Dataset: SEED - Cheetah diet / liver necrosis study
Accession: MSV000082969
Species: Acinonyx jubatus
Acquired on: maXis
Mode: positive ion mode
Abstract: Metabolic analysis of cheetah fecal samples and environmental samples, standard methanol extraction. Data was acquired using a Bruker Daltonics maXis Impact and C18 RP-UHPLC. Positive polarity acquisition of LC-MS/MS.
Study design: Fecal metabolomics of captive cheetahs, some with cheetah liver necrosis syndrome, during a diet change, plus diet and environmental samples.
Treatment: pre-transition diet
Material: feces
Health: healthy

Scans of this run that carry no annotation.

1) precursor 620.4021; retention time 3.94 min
86.0970|14
125.9920|4
185.1653|25
199.1807|15
213.1606|47
214.1630|3
227.1759|10
269.9383|5
287.9508|4
289.9438|6
290.9301|4
295.1646|6
309.9545|3
326.2442|16
327.2490|4
329.9583|4
331.9544|11
351.9601|7
352.9455|3
353.9573|5
373.9654|4
391.9705|3
393.9713|20
395.9637|4
413.9801|13
415.9736|13
416.9572|3
455.9898|18
457.9844|7
475.9945|21
477.9899|32
478.9876|4
540.0071|100
541.0055|13
558.0182|30
559.0192|4

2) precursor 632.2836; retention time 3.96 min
70.0674|12
71.0709|2
120.0807|2
130.0685|2
136.0772|4
142.0663|2
159.0933|41
160.0970|8
170.0581|4
187.0844|6
188.0703|9
205.0983|16
295.1097|2
302.1506|100
303.1548|20
304.1515|2
313.1317|6
314.1323|2
410.1848|2
443.2151|2
488.2341|2
554.2419|2
622.0197|2

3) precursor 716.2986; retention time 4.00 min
409.2345|4
410.2384|2
498.2343|3
518.2171|4
520.2120|14
521.2133|5
533.2075|2
534.2520|23
535.2570|5
536.2394|3
538.2256|6
539.2222|2
550.2169|15
551.2199|25
552.2167|15
553.2131|3
554.2442|15
555.2513|3
556.2346|3
568.2219|3
569.2321|5
570.2161|2
572.2587|10
573.2563|5
696.3076|4
697.3046|3
712.2663|35
713.2697|100
714.2684|43
716.2986|99

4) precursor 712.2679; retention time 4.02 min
409.2350|3
532.2022|1
534.2485|7
535.2534|2
550.2159|53
551.2189|15
552.2194|6
554.2157|1
568.2256|7
569.2313|2
696.2944|1
712.2671|100

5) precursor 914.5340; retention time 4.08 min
242.1533|7
294.1833|5
312.1938|2
325.1908|7
328.2236|6
339.2030|3
343.2024|6
425.2766|100
426.2793|16
462.2682|3
472.2549|3
473.2716|3
490.2674|3
572.3508|2
573.3511|3
587.3196|3
783.4528|5
784.4388|2
914.5338|14

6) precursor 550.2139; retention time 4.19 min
148.0035|11
213.1604|3
229.1499|5
353.2540|3
409.2383|12
410.2415|3
469.1540|3
514.1968|3
518.2557|4
532.2068|12
533.2008|3
534.2458|5
535.2499|3
536.2540|4
550.2175|100

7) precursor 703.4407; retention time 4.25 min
120.0810|14
148.0054|12
183.1523|42
211.1447|100
212.1467|16
233.1589|25
245.1313|9
261.1626|21
324.2290|62
335.2406|23
358.2178|28
411.2525|62
412.2552|38
413.2596|35
443.2851|61
444.2911|20
460.2488|24
471.2945|21
478.2637|26
502.2393|14
514.2874|12
518.2571|16
520.2505|19
536.2696|48
537.2662|35
538.2664|93
539.2722|27
568.1905|10
573.3039|36
574.3107|15
575.3121|49
584.3804|19
698.3260|21
699.3267|10
700.3190|100
701.3207|43

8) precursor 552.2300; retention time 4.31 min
148.0030|6
370.1342|2
411.2484|4
429.2633|2
500.2465|5
518.2533|5
519.2720|2
534.2188|11
535.2266|2
536.2592|8
537.2650|2
552.2284|100

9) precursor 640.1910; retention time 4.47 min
183.0452|3
322.2644|1
339.2678|4
340.2712|2
396.2900|4
397.3100|1
464.2817|3
467.1649|2
502.2299|5
503.2350|3
504.2344|2
508.2487|1
520.2387|9
521.2469|7
521.3019|4
522.2495|4
522.3093|2
526.2584|27
527.2640|6
538.2505|9
539.2507|6
540.2519|2
542.2234|2
544.2688|8
545.2831|2
556.2733|1
560.2267|1
561.2361|2
622.0269|4
622.1782|5
623.1866|1
640.1910|100

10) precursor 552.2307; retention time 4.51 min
411.2498|1
516.1959|1
534.2191|2
535.2147|1
536.2521|1
552.2308|100

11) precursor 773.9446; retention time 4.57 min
126.0226|4
208.0651|3
227.1443|3
319.2436|6
337.2538|24
338.2566|7
462.2683|100
463.2714|29
464.2709|9
480.2787|27
481.2815|8
482.2796|3
498.2888|13
499.2923|4
516.2984|4

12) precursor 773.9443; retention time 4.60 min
126.0226|4
208.0655|2
227.1445|3
319.2434|6
337.2535|25
338.2565|6
462.2679|100
463.2708|30
464.2690|9
465.2688|2
480.2776|26
481.2813|6
482.2793|3
498.2876|13
499.2903|4
516.3001|4

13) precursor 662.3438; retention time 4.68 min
126.0225|8
208.0645|6
227.1804|3
241.1965|3
319.2440|5
337.2532|18
338.2575|5
355.2615|4
462.2677|100
463.2705|25
464.2686|9
480.2799|20
481.2810|6

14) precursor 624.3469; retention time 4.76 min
393.9724|3
475.9946|2
477.9905|4
540.0067|11
558.0179|3
622.0290|100

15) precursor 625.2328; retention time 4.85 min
393.9718|4
415.9719|2
455.9878|2
475.9934|4
477.9897|5
540.0060|13
541.0106|3
558.0154|5
622.0286|100
623.0314|28

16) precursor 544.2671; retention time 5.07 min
153.0233|7
162.1157|5
313.1570|7
390.0961|4
524.2434|9
525.2466|10
526.2623|5
541.1164|5
542.1838|4
542.2522|100
544.2663|42

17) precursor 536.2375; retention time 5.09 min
109.0648|2
518.2212|3
536.2361|100

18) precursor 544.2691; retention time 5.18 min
103.0437|3
162.1131|100
163.1152|8
313.1584|4
483.2129|16
542.2469|3
544.2673|22

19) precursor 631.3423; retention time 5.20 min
255.1652|2
313.1615|3
631.3442|100

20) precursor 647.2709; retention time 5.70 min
115.0400|2
162.0922|3
190.0854|10
205.0983|6
206.1023|4
207.1117|3
226.1084|2
227.1196|2
229.0962|2
255.1139|9
267.1132|3
271.1121|3
271.1386|4
283.1084|2
285.1212|6
286.1318|3
299.1407|100
300.1442|20
301.1177|11
317.1070|2
327.1339|7
328.1386|2
329.1547|4
331.1305|2
411.1616|2
413.1771|3
441.1682|11
442.1667|4
443.1853|11
455.2132|3
515.2322|4
629.2533|2
647.2683|41

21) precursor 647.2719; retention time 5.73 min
115.0392|4
148.0772|2
190.0867|7
205.0977|5
207.1112|4
229.0972|2
255.1140|9
267.1146|3
273.1249|4
281.1252|2
283.1101|3
285.1242|4
286.1300|6
287.1384|2
299.1400|100
300.1438|17
301.1190|8
301.1550|3
313.1565|3
326.1259|5
327.1344|11
328.1360|2
329.1503|6
331.1300|4
411.1540|2
413.1721|4
441.1670|13
442.1738|2
443.1810|12
444.1914|3
515.2316|4
647.2715|37

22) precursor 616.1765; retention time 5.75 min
204.0894|7
247.9346|5
311.9431|6
351.9583|9
393.9676|10
395.9724|9
413.9802|9
415.9724|13
455.9795|12
475.9894|16
477.9883|15
478.9804|6
540.0057|46
557.1630|35
558.0173|16
558.1663|9
616.1771|100

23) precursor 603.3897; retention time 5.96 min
113.0259|4
125.1324|3
151.0763|27
165.0924|100
166.0949|13
173.0954|3
175.0760|15
177.0887|5
191.1033|8
205.1240|8
217.0904|5
219.1390|5
233.1554|5
291.0901|5
292.0979|3
313.1555|3
317.1837|3
427.3564|32
428.3623|15
429.3620|4
492.3550|3
493.3653|3
601.3688|22

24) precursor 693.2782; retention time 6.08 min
115.0366|5
161.0741|5
162.0907|5
187.0877|4
188.0691|9
189.0766|6
205.0974|7
215.1221|5
233.0943|11
253.1018|3
269.0984|7
269.1343|6
270.1211|3
279.1087|4
297.0851|7
297.1245|16
298.1318|4
301.1122|3
301.1562|13
302.1489|5
305.1116|7
311.1400|5
312.1218|5
314.1330|4
315.1289|3
329.0577|4
329.1147|46
329.1501|100
330.1181|11
330.1515|25
347.1236|7
454.1892|5
471.1846|10
489.1966|3
508.1723|3
663.2626|3

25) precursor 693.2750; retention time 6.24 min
115.0391|25
141.0986|5
162.0569|5
162.0903|6
175.0883|5
188.0705|11
205.0931|9
297.1202|9
299.1306|6
301.1554|15
302.1630|5
309.0877|5
311.1373|9
312.1400|6
313.1585|12
315.1267|5
329.1162|69
329.1483|100
330.1116|7
330.1547|24
331.1570|9
347.1180|8
357.1455|11
421.1459|7
439.1580|5
453.1693|7
471.1756|39
472.1827|7
489.1841|22
543.2314|9
544.2125|11
611.2916|6
615.2396|5

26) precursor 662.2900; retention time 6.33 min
115.0396|5
148.0755|2
190.0877|7
205.0972|4
207.1157|2
229.0962|2
255.1140|13
271.1076|2
283.1106|3
285.1618|3
287.1385|2
298.1305|3
299.1014|2
299.1394|5
300.1452|7
301.1542|3
313.1547|100
314.1582|24
315.1354|10
329.1523|6
331.1274|4
340.1433|4
341.1499|8
342.1572|2
383.1629|3
423.1613|3
425.1706|4
427.1852|4
455.1805|16
456.1873|4
457.1971|13
458.1988|4
487.3806|3
529.2435|3
622.0307|2
662.2917|19

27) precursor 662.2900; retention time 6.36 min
115.0392|3
190.0871|7
205.0977|5
229.0990|2
255.1131|13
256.1151|2
271.1092|3
283.1089|5
285.1599|2
299.1038|3
299.1406|4
300.1484|6
301.1527|3
311.1409|2
313.1555|100
314.1590|24
315.1343|9
315.1653|4
329.1504|6
331.1308|4
340.1407|3
341.1501|10
342.1551|3
383.1597|2
423.1591|2
425.1737|3
427.1888|5
455.1820|13
456.1869|3
457.1973|12
458.2020|4
529.2463|3
662.2885|17

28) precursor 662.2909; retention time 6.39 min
134.0965|4
190.0892|9
205.0979|4
226.1062|4
241.1301|4
255.1115|21
268.1173|3
271.1131|5
281.0979|4
283.1071|4
287.1432|4
298.1305|4
299.1350|5
300.1472|9
301.1561|6
302.1524|4
303.1300|4
313.1562|100
314.1576|26
315.0939|4
315.1322|8
329.1473|12
341.1534|17
351.1290|4
367.1749|4
383.1682|5
427.1826|6
455.1846|13
457.1990|11
458.2094|6
622.0257|7
662.2933|15

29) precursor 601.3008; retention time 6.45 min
180.1036|18
301.1570|8
311.1379|5
312.1422|5
313.1560|100
314.1566|18
478.2367|16
479.2366|11

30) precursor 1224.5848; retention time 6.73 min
311.1376|5
313.1553|46
314.1563|12
611.2870|100
612.2920|36
613.3005|40
614.3055|17
615.3087|3
635.2870|7

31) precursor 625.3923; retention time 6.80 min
455.9872|3
475.9947|2
477.9901|5
540.0077|12
558.0178|4
622.0289|100
623.0326|24
625.3930|8

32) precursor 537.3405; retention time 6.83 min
257.2697|3
307.2274|3
363.2879|11
364.2916|4
537.3422|100

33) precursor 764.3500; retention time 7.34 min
64.9795|6
665.2791|11
764.3500|100

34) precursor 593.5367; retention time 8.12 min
95.0828|6
113.0763|5
117.0683|4
123.1155|4
148.1199|4
184.8875|5
199.1480|6
245.2249|7
310.3112|12
323.2411|9
327.3389|8
341.2548|6
575.5228|39
576.5244|25
577.5294|12
590.4337|14
591.4433|6
593.5322|100

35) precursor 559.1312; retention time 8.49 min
184.8906|2
199.1307|1
223.0641|3
224.0638|2
225.0392|2
225.0660|3
227.0385|2
266.9967|2
268.9929|3
281.0485|3
282.0531|1
283.0470|3
284.8133|2
285.0104|2
286.0089|2
287.0126|2
299.0620|3
300.0557|2
301.0613|2
301.2160|2
355.0700|2
357.0668|7
358.0684|2
373.0893|2
519.2769|1
559.1317|100

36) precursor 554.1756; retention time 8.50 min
73.0462|9
149.0455|4
167.0580|5
199.1330|5
207.0321|14
208.0315|5
223.0630|64
224.0649|16
225.0437|46
226.0440|14
227.0421|4
267.0012|21
267.9972|10
268.9927|5
281.0526|29
282.0536|4
283.0534|4
285.0093|53
286.0091|8
287.0090|8
297.0858|6
299.0642|41
300.0614|15
301.0574|10
311.2924|15
355.0718|100
356.0713|30
357.0664|18
358.0631|5
359.0233|7
371.1032|21
372.1071|7
373.0798|5
550.6265|18
551.6316|65
552.6309|11

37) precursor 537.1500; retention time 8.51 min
73.0470|11
149.0450|5
167.0566|8
184.8902|5
207.0332|7
208.0330|5
223.0630|66
224.0630|15
225.0415|47
226.0432|7
266.9985|51
268.0001|13
268.9980|8
281.0488|25
282.0496|6
282.2804|13
285.0102|52
286.0070|15
287.0122|6
299.0630|61
300.0647|11
301.0629|5
307.1093|6
342.0145|6
355.0706|100
356.0731|22
357.0673|12
359.0328|9
363.1769|13
371.0988|12
372.1004|8
373.1010|6
374.1083|5
497.2796|10

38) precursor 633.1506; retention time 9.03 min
73.0477|2
184.8898|1
223.0635|4
224.0631|3
225.0467|4
225.0610|4
226.0462|2
266.9976|2
268.0078|1
268.9998|1
281.0520|4
283.0531|2
283.2632|3
284.0508|1
285.0108|4
286.0096|2
287.0094|3
299.0671|4
301.0581|2
311.2935|2
329.2441|1
341.0170|1
343.0185|3
355.0706|5
356.0731|4
357.0681|10
358.0685|3
360.0281|1
361.0208|3
371.1041|1
373.0911|2
374.0999|1
431.0800|1
433.3227|1
631.5688|1
633.1498|100

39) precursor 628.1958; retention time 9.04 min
73.0472|8
149.0458|8
167.0568|8
207.0316|5
223.0644|37
224.0678|12
225.0441|18
226.0461|4
266.9991|13
267.9980|6
281.0513|20
282.0533|5
283.0452|3
285.0108|31
286.0096|7
297.0844|6
299.0632|39
300.0623|11
301.0636|6
341.0191|10
342.0203|6
343.0105|3
355.0707|100
356.0694|39
357.0705|22
358.0691|4
359.0303|19
360.0320|8
361.0301|6
371.1016|17
372.1019|8
373.0950|4
429.0872|12
430.0900|6
445.1201|4
625.0448|5

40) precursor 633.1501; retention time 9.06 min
223.0642|3
224.0647|3
225.0584|3
226.0452|1
267.0012|2
268.9929|1
281.0493|2
282.0505|1
283.0479|3
283.2666|2
285.0080|3
286.0101|2
287.0095|2
288.0018|1
297.0838|1
299.0634|3
300.0648|2
301.0616|3
341.0193|1
343.0169|1
355.0725|5
356.0731|3
357.0690|10
358.0680|2
359.0281|2
359.0671|1
360.0299|1
361.0240|2
371.1014|1
372.1028|2
373.1012|2
431.0868|1
633.1492|100
